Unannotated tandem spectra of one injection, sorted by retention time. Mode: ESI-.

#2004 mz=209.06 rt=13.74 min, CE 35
**>40%** 140.92 / 180.93
**10-40%** 135.13 / 150.98 / 164.00 / 165.91
**<10%** 124.97 / 139.06 / 163.27 / 164.90 / 166.87 / 176.03 / 179.93 / 193.86

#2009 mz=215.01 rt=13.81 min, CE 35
**>40%** 169.10 / 171.08 / 197.04
**10-40%** 142.33 / 143.31 / 146.26 / 147.06 / 153.21 / 156.95 / 159.01 / 167.20 / 171.81 / 173.01 / 183.06 / 184.98 / 187.12 / 187.97 / 195.84
**<10%** 82.96 / 111.15 / 139.20 / 170.05 / 215.15

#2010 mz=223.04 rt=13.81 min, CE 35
**>40%** 155.01 / 194.90
**10-40%** 135.08 / 162.80 / 167.09 / 177.09 / 178.38 / 179.21 / 193.29 / 193.99
**<10%** 97.04 / 126.64 / 161.81 / 165.28 / 190.16 / 197.19

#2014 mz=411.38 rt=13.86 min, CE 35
**>40%** 274.91 / 342.60 / 343.27 / 365.48 / 366.69
**10-40%** 283.35 / 301.35 / 307.32 / 339.50 / 344.20 / 345.19 / 351.62 / 367.63 / 368.63 / 379.17 / 391.10 / 393.51
**<10%** 138.82 / 284.69 / 299.65 / 341.36 / 349.03 / 353.22 / 378.32 / 394.56

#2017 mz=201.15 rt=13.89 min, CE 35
**>40%** 59.04 / 87.03 / 126.86 / 155.26 / 157.13 / 159.10 / 169.02 / 173.11 / 183.27
**10-40%** 83.02 / 124.92 / 132.75 / 138.85 / 141.03 / 143.82

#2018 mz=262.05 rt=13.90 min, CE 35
**>40%** 217.08 / 219.34
**10-40%** 107.06 / 112.93 / 124.92 / 191.43 / 193.06 / 195.04 / 203.35 / 215.06 / 231.98 / 233.14 / 245.26 / 246.03 / 253.15
**<10%** 81.91 / 109.61 / 148.21 / 167.04 / 206.22 / 218.28 / 234.00 / 235.04 / 247.19

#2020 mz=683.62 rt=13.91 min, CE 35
**>40%** 478.53 / 546.95 / 547.63 / 595.53 / 614.97 / 615.98 / 636.93 / 637.78
**10-40%** 296.47 / 317.12 / 373.46 / 403.57 / 404.57 / 411.08 / 462.60 / 476.50 / 479.46 / 534.82 / 575.79 / 588.79 / 638.91 / 639.74
**<10%** 548.29 / 612.52 / 665.89

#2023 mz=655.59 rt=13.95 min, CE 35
**>40%** 608.76
**10-40%** 609.81
**<10%** 383.09 / 393.41 / 441.45 / 517.23 / 519.07 / 522.82 / 586.71 / 587.58 / 588.59 / 610.89 / 611.82 / 612.68 / 634.45 / 636.70 / 637.94

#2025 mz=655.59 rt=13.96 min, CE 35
**>40%** 608.74
**10-40%** 609.91
**<10%** 277.21 / 287.07 / 393.32 / 395.08 / 461.20 / 486.13 / 488.81 / 518.22 / 519.22 / 547.61 / 579.56 / 587.16 / 589.04

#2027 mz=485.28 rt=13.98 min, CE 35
**>40%** 469.42
**10-40%** 277.32 / 280.10 / 281.29 / 399.29 / 417.25 / 428.16 / 429.41 / 467.71 / 470.51
**<10%** 186.84 / 202.97 / 261.96 / 306.93 / 348.86 / 373.00 / 377.61 / 380.30 / 395.90 / 413.45 / 414.42 / 418.07 / 421.71 / 441.32 / 452.50 / 453.17 / 457.29 / 466.25

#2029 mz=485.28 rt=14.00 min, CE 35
**>40%** 469.39
**10-40%** 280.21 / 348.89 / 417.01 / 421.41 / 422.80 / 427.41 / 429.46 / 439.37 / 456.66 / 467.17
**<10%** 238.84 / 241.26 / 273.30 / 319.34 / 345.22 / 372.17 / 386.46 / 394.17 / 395.62 / 396.40 / 415.90 / 417.77 / 426.78 / 441.45 / 452.64 / 454.14 / 470.47

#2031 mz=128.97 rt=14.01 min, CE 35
**>40%** 84.07 / 84.83 / 111.17
**10-40%** 62.05 / 69.97 / 98.83

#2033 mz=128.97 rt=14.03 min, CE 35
**>40%** 84.79

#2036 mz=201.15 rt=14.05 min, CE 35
**>40%** 133.00 / 138.89 / 155.25 / 157.21 / 173.14
**10-40%** 81.25 / 100.82 / 101.82 / 124.89 / 130.91 / 139.97 / 141.03 / 156.16 / 169.22 / 183.11 / 186.04
**<10%** 88.80 / 180.03 / 187.12

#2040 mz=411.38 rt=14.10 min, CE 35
**>40%** 339.49 / 343.37 / 365.55 / 367.41
**10-40%** 207.08 / 267.28 / 299.34 / 318.24 / 337.21 / 342.52 / 349.32 / 350.74 / 366.58 / 379.39 / 393.45
**<10%** 145.00 / 172.67 / 214.85 / 223.48 / 231.44 / 326.46 / 327.21 / 344.28 / 348.34 / 354.56 / 368.70 / 369.47 / 394.05

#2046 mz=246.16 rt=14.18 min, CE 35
**>40%** 199.34 / 200.66 / 202.93 / 226.90 / 231.38
**10-40%** 154.80 / 177.00 / 179.27 / 183.13 / 187.22 / 197.14 / 213.17 / 217.18 / 218.26 / 219.39

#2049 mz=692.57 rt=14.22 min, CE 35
**>40%** 655.78 / 656.89
**<10%** 419.21 / 556.03 / 623.99 / 645.90 / 646.91 / 647.85 / 648.82 / 661.71

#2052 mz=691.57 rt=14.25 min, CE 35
**>40%** 655.85
**10-40%** 622.75
**<10%** 377.09 / 486.80 / 554.23 / 615.68 / 621.71 / 645.86

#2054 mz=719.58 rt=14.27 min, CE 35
**>40%** 582.54 / 651.00 / 651.88 / 676.03
**10-40%** 255.12 / 328.45 / 391.33 / 409.53 / 508.57 / 564.32 / 578.92 / 584.61 / 592.87 / 604.04 / 611.72 / 612.91 / 630.09 / 633.94 / 657.86 / 658.76 / 672.90 / 674.89 / 677.53 / 685.08 / 686.86
**<10%** 438.64 / 643.98 / 692.17

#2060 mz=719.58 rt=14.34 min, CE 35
**>40%** 391.31 / 515.67 / 582.94 / 583.75 / 634.77 / 650.83 / 652.22
**10-40%** 255.10 / 283.25 / 407.90 / 444.39 / 524.61 / 549.22 / 578.90 / 580.39 / 592.18 / 600.94 / 611.53 / 616.02 / 656.71 / 658.83 / 659.73 / 672.73 / 674.37 / 675.22 / 675.87 / 699.86 / 701.28

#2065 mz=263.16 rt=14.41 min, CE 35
**>40%** 219.22
**10-40%** 195.12 / 231.99 / 244.98
**<10%** 113.01 / 125.67 / 126.73 / 159.08 / 178.73 / 188.06 / 200.61 / 204.19 / 206.85 / 216.19 / 217.01 / 220.32 / 227.27 / 231.11 / 247.05

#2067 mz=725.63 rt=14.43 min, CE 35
**>40%** 588.82 / 679.82
**10-40%** 452.90 / 520.80 / 656.63
**<10%** 316.97 / 385.10 / 658.35 / 664.79 / 680.80

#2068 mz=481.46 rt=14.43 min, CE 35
**>40%** 412.80
**10-40%** 323.42 / 338.64 / 352.35 / 381.69 / 405.40 / 409.50 / 411.41 / 413.51 / 419.53 / 420.67 / 435.99 / 437.67 / 464.62
**<10%** 183.16 / 184.86 / 284.39 / 311.36 / 320.22 / 344.94 / 351.54 / 353.20 / 378.55 / 395.41 / 417.61 / 438.71 / 450.24 / 452.77

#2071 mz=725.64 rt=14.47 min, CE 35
**>40%** 588.76 / 679.79
**10-40%** 453.01 / 520.75 / 589.78 / 656.89
**<10%** 248.97 / 285.21 / 316.79 / 385.02 / 385.84 / 657.98 / 680.95 / 681.97 / 683.70

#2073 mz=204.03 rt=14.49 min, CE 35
**>40%** 134.95 / 137.16 / 157.02 / 158.98 / 160.93 / 185.91 / 204.11
**10-40%** 71.04 / 100.97 / 108.95 / 139.75 / 147.97 / 159.72 / 176.28 / 177.16 / 185.02 / 189.66

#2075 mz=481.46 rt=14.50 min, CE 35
**>40%** 412.71 / 418.56 / 435.60 / 436.82
**10-40%** 283.51 / 295.22 / 344.76 / 370.25 / 419.47 / 434.70 / 437.75 / 439.89 / 453.67 / 463.26
**<10%** 153.12 / 202.12 / 209.01 / 254.70 / 266.98 / 309.33 / 316.30 / 327.42 / 397.34 / 410.53 / 421.68

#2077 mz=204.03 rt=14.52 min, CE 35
**>40%** 98.87 / 109.03 / 136.04 / 159.05
**10-40%** 80.96 / 82.84 / 94.87 / 110.90 / 116.87 / 124.17 / 125.00 / 127.04 / 132.02 / 134.99 / 160.91

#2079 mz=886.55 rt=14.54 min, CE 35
**>40%** 283.37 / 419.35 / 581.46
**10-40%** 297.16 / 303.34 / 420.41 / 582.63 / 599.58 / 750.85 / 816.58 / 818.18
**<10%** 284.41 / 304.24 / 417.62 / 437.40 / 439.39 / 545.68 / 600.47 / 601.41 / 602.46 / 620.60 / 681.06 / 715.99 / 748.92 / 749.61 / 817.19 / 819.26 / 841.94

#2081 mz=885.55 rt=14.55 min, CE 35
**>40%** 283.35 / 419.31 / 581.50
**10-40%** 284.20 / 297.13 / 303.43 / 420.40 / 582.55 / 599.45 / 600.89 / 601.55 / 816.02 / 817.16
**<10%** 304.49 / 417.48 / 437.24 / 579.55 / 580.45 / 597.54 / 602.25 / 655.60 / 747.89 / 750.65 / 817.96 / 826.13 / 837.95 / 839.03 / 840.20

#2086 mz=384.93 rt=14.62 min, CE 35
**>40%** 248.92 / 316.97
**<10%** 112.83 / 181.04 / 284.42 / 323.59 / 325.49 / 338.61 / 340.67

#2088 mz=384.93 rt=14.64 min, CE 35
**>40%** 249.03 / 316.90
**<10%** 112.91 / 248.16 / 253.44 / 323.46 / 325.48 / 338.33 / 341.18

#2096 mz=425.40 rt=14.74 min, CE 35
**>40%** 356.93 / 379.43 / 380.40 / 381.56 / 407.23
**10-40%** 131.10 / 201.25 / 205.34 / 220.94 / 243.22 / 283.26 / 289.04 / 297.35 / 339.12 / 349.96 / 351.48 / 366.91 / 382.44 / 406.09 / 408.53
**<10%** 153.03 / 157.06 / 199.21 / 241.39 / 325.37 / 326.26 / 358.16 / 377.99

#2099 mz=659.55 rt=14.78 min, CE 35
**>40%** 591.84 / 615.92
**10-40%** 514.94 / 522.23 / 523.13 / 524.41 / 589.72 / 590.78 / 601.36 / 614.15 / 623.88 / 627.01 / 640.01
**<10%** 319.37 / 343.67 / 387.26 / 452.20 / 488.89 / 520.82 / 525.46 / 549.93 / 559.81 / 574.87 / 615.11 / 616.97 / 624.62 / 628.57 / 630.92

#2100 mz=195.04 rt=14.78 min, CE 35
**>40%** 123.00 / 126.77 / 136.97 / 151.24 / 167.19
**10-40%** 109.05 / 110.94 / 125.89 / 152.22 / 164.14 / 168.78 / 176.98 / 179.34 / 180.72

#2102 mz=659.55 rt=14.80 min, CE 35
**>40%** 522.95 / 591.72 / 592.75 / 616.11
**10-40%** 521.87 / 524.28 / 525.48 / 590.67 / 614.52 / 623.68
**<10%** 248.93 / 317.40 / 350.13 / 386.90 / 388.16 / 390.49 / 404.75 / 455.80 / 520.64 / 533.87 / 539.03 / 553.91 / 573.69 / 587.77 / 597.60 / 613.90 / 617.01 / 625.31

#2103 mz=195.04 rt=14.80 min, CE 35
**>40%** 126.78 / 127.98 / 138.85 / 150.98 / 165.73 / 167.12 / 170.15 / 175.11 / 195.18
**10-40%** 84.93 / 106.06 / 123.00 / 153.12

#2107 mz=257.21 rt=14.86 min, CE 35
**>40%** 211.12 / 213.11 / 239.14
**10-40%** 113.00 / 169.03 / 188.13 / 188.97 / 195.14 / 197.12 / 197.80 / 212.14 / 215.09 / 225.06 / 226.10 / 229.54 / 240.04 / 242.65
**<10%** 110.90 / 129.05 / 152.03 / 155.13 / 166.99 / 171.19 / 183.02 / 185.01 / 186.16 / 213.88 / 227.96

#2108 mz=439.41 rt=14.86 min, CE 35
**>40%** 370.35 / 393.71 / 394.62
**10-40%** 326.12 / 367.53 / 369.49 / 371.06 / 375.35 / 377.61 / 383.62 / 392.94 / 395.48 / 396.51 / 397.55 / 420.76
**<10%** 138.05 / 199.35 / 255.21 / 294.53 / 321.71 / 332.03 / 334.51 / 336.14 / 354.98 / 371.90 / 372.51 / 381.59 / 421.71

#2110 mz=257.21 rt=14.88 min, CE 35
**>40%** 210.34 / 211.23 / 213.10 / 239.33
**10-40%** 134.99 / 153.08 / 154.04 / 183.82 / 186.22 / 189.22 / 200.14 / 201.07 / 225.04 / 228.11 / 228.94 / 240.18
**<10%** 102.70 / 155.12 / 159.02 / 174.29 / 187.02 / 195.26 / 197.01 / 199.18 / 202.18 / 214.29 / 215.10 / 226.24

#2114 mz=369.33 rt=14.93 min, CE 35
**>40%** 301.22 / 323.56 / 325.36
**10-40%** 265.16 / 284.10 / 297.28 / 299.22 / 300.36 / 307.36 / 309.35 / 324.44 / 326.29 / 350.41 / 351.28
**<10%** 128.02 / 241.38 / 288.26 / 293.32 / 306.23 / 308.52 / 312.45 / 313.35 / 317.19 / 333.43 / 336.09 / 338.40 / 349.31 / 352.61

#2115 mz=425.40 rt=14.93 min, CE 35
**>40%** 356.88 / 381.26
**10-40%** 205.34 / 213.23 / 284.46 / 288.95 / 309.35 / 323.30 / 353.32 / 363.42 / 379.02 / 379.86 / 407.50
**<10%** 138.07 / 153.00 / 227.05 / 240.26 / 249.07 / 260.83 / 282.21 / 293.00 / 325.42 / 332.94 / 351.27 / 355.46 / 357.57 / 364.45 / 396.11

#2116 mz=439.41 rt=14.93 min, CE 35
**>40%** 311.35 / 367.49 / 370.06 / 393.60 / 394.47 / 395.46 / 421.53
**10-40%** 299.15 / 309.48 / 342.44 / 365.72 / 368.88 / 370.82 / 371.44 / 376.77 / 378.00 / 378.60 / 379.54 / 381.77 / 396.76 / 407.38 / 409.38
**<10%** 296.49 / 297.22 / 323.23 / 355.70 / 364.30 / 403.30

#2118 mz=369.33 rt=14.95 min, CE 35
**>40%** 300.37 / 323.30 / 324.88
**10-40%** 213.41 / 248.15 / 269.54 / 283.35 / 293.61 / 297.07 / 302.92 / 307.44 / 308.91 / 322.47 / 325.62 / 326.49 / 339.48 / 350.20 / 351.18
**<10%** 142.97 / 186.14 / 215.08 / 225.42 / 240.78 / 265.27 / 301.06 / 302.26 / 309.90 / 336.36

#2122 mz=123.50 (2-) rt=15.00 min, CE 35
**>40%** 78.95

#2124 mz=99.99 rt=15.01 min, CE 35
**>40%** 84.95

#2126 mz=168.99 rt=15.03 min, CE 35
**>40%** 124.97
**10-40%** 71.00 / 100.93 / 115.13 / 127.25 / 136.13 / 141.06 / 151.22

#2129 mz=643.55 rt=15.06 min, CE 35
**>40%** 507.08 / 574.58 / 575.64 / 596.96 / 599.02 / 599.73 / 612.59
**10-40%** 385.08 / 397.11 / 438.71 / 483.60 / 508.39 / 524.52 / 535.01 / 545.79 / 554.70 / 576.37 / 597.75 / 600.55 / 607.74 / 616.07 / 623.33
**<10%** 269.30 / 384.15 / 423.37 / 583.69 / 617.34

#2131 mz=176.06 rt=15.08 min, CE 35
**>40%** 130.89 / 146.98
**10-40%** 113.21 / 116.85 / 145.01 / 148.07 / 158.07
**<10%** 72.82 / 111.96 / 120.26 / 132.75 / 156.82

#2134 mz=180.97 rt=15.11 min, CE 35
**>40%** 112.95
**<10%** 136.88

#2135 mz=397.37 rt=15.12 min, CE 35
**>40%** 328.60 / 329.53 / 335.61 / 353.57
**10-40%** 210.93 / 254.91 / 334.52 / 336.73 / 339.45 / 351.45 / 354.31 / 378.36 / 380.25
**<10%** 125.91 / 212.61 / 225.03 / 248.75 / 325.57 / 338.19

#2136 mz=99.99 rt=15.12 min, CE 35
**>40%** 99.96

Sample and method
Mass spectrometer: Thermo LTQ XL
Study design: Untargeted lipidomics of plasma from normal mice and KPC spontaneous pancreatic cancer mice, to find plasma lipid biomarkers for pancreatic cancer. Pooled QC samples were run with the study samples, in positive and negative ion modes.
Preparation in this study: Bligh-Dyer chloroform/methanol extraction of 50 µL plasma, dried and redissolved in methanol; reversed-phase C18 LC, LTQ-Orbitrap XL, positive and negative modes; Compound Discoverer 3.3.
Run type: pooled QC
Sample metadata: material: Blood (plasma); chromatography: Reversed phase; Agilent Pursuit 5 C18 (150 x 2.1mm, 5um)
Data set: Development of Novel Pancreatic Cancer Diagnostic Biomarkers via Lipidomic Profiling - Untargeted metabolomics in mice plasma
